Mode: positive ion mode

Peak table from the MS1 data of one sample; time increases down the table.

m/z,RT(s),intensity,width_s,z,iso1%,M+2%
333.151,108,2.5e1,4,-,-,-
816.291,108,1.5e1,4,-,-,-
257.574,108,1.0e1,3,-,-,-
128.956,109,1.5e1,10,-,-,-
351.089,109,1.0e1,4,-,-,-
217.125,109,1.3e1,4,-,-,-
104.111,110,1.4e1,6,-,-,-
153.076,110,1.0e1,4,-,-,-
524.205,110,4.5e1,7,-,-,-
113.968,110,3.7e1,9,-,-,-
290.981,111,2.3e1,3,-,-,-
147.049,112,6.2e1,6,-,-,-
485.123,112,5.4e1,3,-,-,-
119.051,112,3.1e1,7,-,-,-
213.985,112,2.6e1,4,-,-,-
334.047,112,2.1e1,5,-,-,-
213.127,112,1.8e1,6,-,-,-
525.218,112,1.1e1,4,-,-,-
409.086,113,3.8e1,2,-,-,-
308.583,113,3.8e1,4,-,-,-
245.060,113,2.5e1,3,-,-,-
347.065,113,2.5e1,2,-,-,-
361.003,113,2.4e1,4,-,-,-
205.038,113,2.2e1,6,-,-,-
290.147,113,1.3e1,4,-,-,-
276.569,113,9.1e0,3,-,-,-
152.059,113,3.8e1,4,-,-,-
219.142,113,2.7e1,5,-,-,-
148.065,114,1.5e1,5,-,-,-
189.131,114,2.8e1,3,-,-,-
142.051,114,2.3e1,4,-,-,-
276.011,114,1.2e1,5,-,-,-
170.047,115,5.8e1,5,-,-,-
121.069,116,1.8e1,3,-,-,-
114.076,117,1.2e1,4,-,-,-
147.075,117,1.2e1,4,-,-,-
411.019,118,1.4e1,3,-,-,-
247.134,119,3.8e1,3,-,-,-
158.968,119,2.3e1,5,-,-,-
311.132,119,1.9e1,4,-,-,-
175.113,119,1.0e1,5,-,-,-
649.234,120,2.1e1,4,-,-,-
153.078,120,1.1e1,4,-,-,-
233.158,121,4.4e1,4,-,-,-
116.074,122,3.9e1,6,-,-,-
288.211,122,3.3e1,5,-,-,-
186.082,122,1.8e1,4,-,-,-
133.107,123,5.2e1,3,-,-,-
474.226,123,3.7e1,3,-,-,-
158.962,124,3.3e1,4,-,-,-
239.110,124,1.9e1,5,-,-,-
434.214,124,1.2e1,3,-,-,-
114.975,125,1.3e1,4,-,-,-
102.093,125,1.7e1,5,-,-,-
348.073,126,1.6e1,5,-,-,-
111.020,126,9.1e0,5,-,-,-
246.150,126,3.1e1,4,-,-,-
155.005,126,1.8e1,5,-,-,-
130.971,127,2.4e1,15,-,-,-
307.083,128,2.4e1,7,-,-,-
143.967,129,1.1e1,5,-,-,-
128.954,129,2.9e1,7,-,-,-
102.091,129,1.5e1,9,-,-,-
185.994,129,9.2e0,5,-,-,-
478.121,130,5.2e1,4,-,-,-
186.965,130,1.6e1,4,-,-,-
111.024,130,9.1e0,5,-,-,-
568.135,131,4.3e1,4,-,-,-
481.108,131,3.8e1,4,-,-,-
148.061,131,9.1e0,3,-,-,-
221.096,131,2.1e1,5,-,-,-
158.003,132,1.3e1,6,-,-,-
158.965,133,4.8e1,8,-,-,-
410.167,133,9.4e0,5,-,-,-
269.119,134,3.9e1,3,-,-,-
160.080,135,3.8e1,2,-,-,-
151.102,136,2.2e1,4,-,-,-
323.075,136,2.5e1,3,-,-,-
165.063,136,1.0e1,3,-,-,-
490.140,137,1.0e1,4,-,-,-
141.056,137,1.6e1,4,-,-,-
158.009,137,1.4e1,5,-,-,-
268.108,137,1.1e1,2,-,-,-
130.053,137,9.2e0,9,-,-,-
142.968,138,1.2e1,4,-,-,-
524.213,138,1.0e1,2,-,-,-
186.960,139,1.5e1,5,-,-,-
166.096,139,9.1e0,5,-,-,-
388.230,139,5.5e1,2,-,-,-
307.084,140,1.7e1,4,-,-,-
128.953,141,2.7e1,9,-,-,-
374.115,142,3.4e1,3,-,-,-
130.971,142,2.9e1,15,-,-,-
215.139,142,2.2e1,7,-,-,-
179.054,144,3.3e1,4,-,-,-
305.123,145,3.3e1,4,-,-,-
111.019,145,1.3e1,4,-,-,-
187.063,145,2.3e1,4,-,-,-
121.088,146,2.2e1,3,-,-,-
114.071,146,9.8e0,8,-,-,-
158.967,147,5.4e1,24,-,-,-
102.093,147,2.0e1,12,-,-,-
158.005,147,1.4e1,6,-,-,-
155.004,149,1.8e1,4,-,-,-
180.092,150,1.3e1,4,-,-,-
102.095,151,2.0e1,8,-,-,-
201.010,151,9.1e0,7,-,-,-
318.174,151,2.7e1,3,-,-,-
339.114,152,1.0e1,6,-,-,-
149.063,153,4.5e1,3,-,-,-
452.175,153,4.3e1,5,-,-,-
107.052,153,1.0e1,5,-,-,-
188.042,154,2.1e1,2,-,-,-
137.063,154,2.3e1,4,-,-,-
115.964,154,9.1e0,7,-,-,-
158.008,155,1.2e1,4,-,-,-
195.128,155,1.1e1,4,-,-,-
311.134,155,3.4e1,3,-,-,-
111.023,155,1.4e1,10,-,-,-
745.379,156,3.1e1,4,-,-,-
130.970,156,2.5e1,13,-,-,-
362.206,156,1.7e1,4,-,-,-
186.958,157,1.4e1,9,-,-,-
332.191,157,2.4e1,4,-,-,-
317.192,158,3.9e1,3,-,-,-
370.011,158,5.2e1,4,-,-,-
249.131,159,3.8e1,2,-,-,-
261.049,159,3.7e1,3,-,-,-
157.135,159,2.2e1,2,-,-,-
309.096,159,1.1e1,4,-,-,-
123.047,160,2.3e1,3,-,-,-
158.964,160,5.0e1,5,-,-,-
202.120,162,2.4e1,3,-,-,-
422.172,163,5.9e1,5,-,-,-
281.160,163,4.6e1,4,-,-,-
201.127,164,2.7e1,3,-,-,-
158.082,164,1.5e1,6,-,-,-
128.953,165,2.3e1,5,-,-,-
110.021,165,9.1e0,4,-,-,-
111.022,165,1.5e1,6,-,-,-
158.007,166,1.8e1,7,-,-,-
116.073,166,1.2e1,6,-,-,-
260.167,166,6.2e1,3,-,-,-
405.167,166,4.7e1,3,-,-,-
422.166,166,3.1e1,4,-,-,-
177.056,167,1.5e1,4,-,-,-
114.076,167,9.1e0,3,-,-,-
113.967,168,5.5e1,48,-,-,-
310.137,168,1.2e1,3,-,-,-
275.024,170,1.3e1,3,-,-,-
189.128,171,3.8e1,3,-,-,-
143.121,172,1.9e1,2,-,-,-
155.008,173,2.4e1,7,-,-,-
128.955,173,2.9e1,4,-,-,-
130.971,173,2.4e1,11,-,-,-
157.087,173,1.0e1,4,-,-,-
100.507,173,9.1e0,5,-,-,-
477.233,174,1.4e1,3,-,-,-
135.106,176,4.7e1,4,-,-,-
342.216,176,5.7e1,3,-,-,-
111.024,176,2.0e1,7,-,-,-
332.233,177,2.0e1,5,-,-,-
116.072,177,1.4e1,3,-,-,-
115.078,178,3.3e1,3,-,-,-
114.972,178,1.4e1,4,-,-,-
201.018,178,1.2e1,2,-,-,-
115.966,179,1.2e1,3,-,-,-
111.980,180,1.5e1,4,-,-,-
110.020,180,9.1e0,6,-,-,-
331.219,180,9.1e0,5,-,-,-
375.192,180,1.2e1,3,-,-,-
155.004,181,2.3e1,4,-,-,-
142.969,181,1.1e1,3,-,-,-
298.101,182,4.1e1,3,-,-,-
128.955,182,2.7e1,10,-,-,-
468.178,182,1.0e1,4,-,-,-
434.168,185,2.0e1,3,-,-,-
331.212,185,1.4e1,3,-,-,-
149.047,185,1.1e1,3,-,-,-
116.073,185,1.1e1,4,-,-,-
155.007,186,2.6e1,6,-,-,-
265.162,187,2.5e1,3,-,-,-
158.007,187,1.6e1,9,-,-,-
111.991,187,1.3e1,3,-,-,-
112.022,187,1.0e1,5,-,-,-
332.190,188,2.8e1,4,-,-,-
158.966,189,5.8e1,27,-,-,-
100.511,189,1.1e1,7,-,-,-
700.170,189,3.7e1,5,-,-,-
114.078,189,1.3e1,3,-,-,-
141.961,190,5.9e1,5,-,-,-
128.955,190,2.5e1,4,-,-,-
177.103,190,9.1e0,4,-,-,-
223.112,191,3.2e1,3,-,-,-
130.077,191,1.1e1,3,-,-,-
146.062,191,3.8e1,3,-,-,-
401.244,191,9.2e0,5,-,-,-
130.056,192,1.3e1,3,-,-,-
249.082,193,5.1e1,2,-,-,-
308.173,193,3.1e1,4,-,-,-
